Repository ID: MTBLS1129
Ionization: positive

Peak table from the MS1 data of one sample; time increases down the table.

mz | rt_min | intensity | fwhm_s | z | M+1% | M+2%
510.355 | 6.67 | 1.5e4 | 3 | 1 | 27 | -
613.343 | 6.67 | 3.4e3 | 3 | - | - | -
274.656 | 6.67 | 3.4e3 | 3 | 2 | 32 | -
126.989 | 6.68 | 3.5e3 | 19 | - | - | -
256.954 | 6.68 | 2.8e3 | 3 | - | - | -
771.486 | 6.68 | 9.7e3 | 4 | 1 | 39 | 13
692.455 | 6.69 | 7.1e3 | 4 | 1 | 36 | -
394.351 | 6.69 | 3.8e3 | 5 | - | - | -
150.100 | 6.69 | 2.9e3 | 21 | - | - | -
371.275 | 6.70 | 2.0e4 | 3 | - | - | -
305.267 | 6.70 | 1.1e4 | 4 | 1 | 18 | -
350.325 | 6.70 | 1.1e4 | 4 | 1 | 20 | -
349.293 | 6.70 | 1.1e4 | 3 | - | - | -
437.195 | 6.70 | 3.3e3 | 9 | - | - | -
236.999 | 6.70 | 3.2e3 | 3 | - | - | -
727.460 | 6.70 | 7.9e3 | 5 | - | - | -
466.319 | 6.71 | 8.2e3 | 3 | 1 | 16 | -
307.263 | 6.72 | 1.2e4 | 3 | 1 | 19 | -
464.535 | 6.72 | 6.9e3 | 3 | - | - | -
292.296 | 6.72 | 2.8e3 | 5 | - | - | -
459.217 | 6.72 | 1.3e4 | 4 | 1 | 23 | -
502.260 | 6.72 | 1.0e4 | 3 | - | - | -
124.958 | 6.72 | 3.2e3 | 25 | - | - | -
516.391 | 6.72 | 3.0e3 | 2 | - | - | -
292.300 | 6.72 | 2.9e3 | 5 | - | - | -
482.237 | 6.73 | 2.8e3 | 6 | - | - | -
648.431 | 6.73 | 6.8e3 | 5 | 1 | 38 | -
683.432 | 6.73 | 6.1e3 | 3 | 1 | 36 | -
273.917 | 6.74 | 2.8e3 | 16 | - | - | -
255.945 | 6.74 | 7.5e3 | 3 | - | - | -
639.410 | 6.75 | 5.5e3 | 2 | - | - | -
255.942 | 6.76 | 7.4e3 | 3 | - | - | -
282.903 | 6.76 | 3.9e3 | 20 | - | - | -
591.424 | 6.76 | 7.8e3 | 2 | 1 | 20 | -
604.405 | 6.76 | 6.3e3 | 5 | 1 | 31 | -
595.381 | 6.76 | 6.0e3 | 5 | 1 | 33 | -
387.218 | 6.76 | 2.9e3 | 4 | - | - | -
331.262 | 6.77 | 1.8e4 | 4 | 1 | 24 | -
261.127 | 6.77 | 4.2e3 | 11 | - | - | -
383.207 | 6.77 | 4.2e3 | 3 | - | - | -
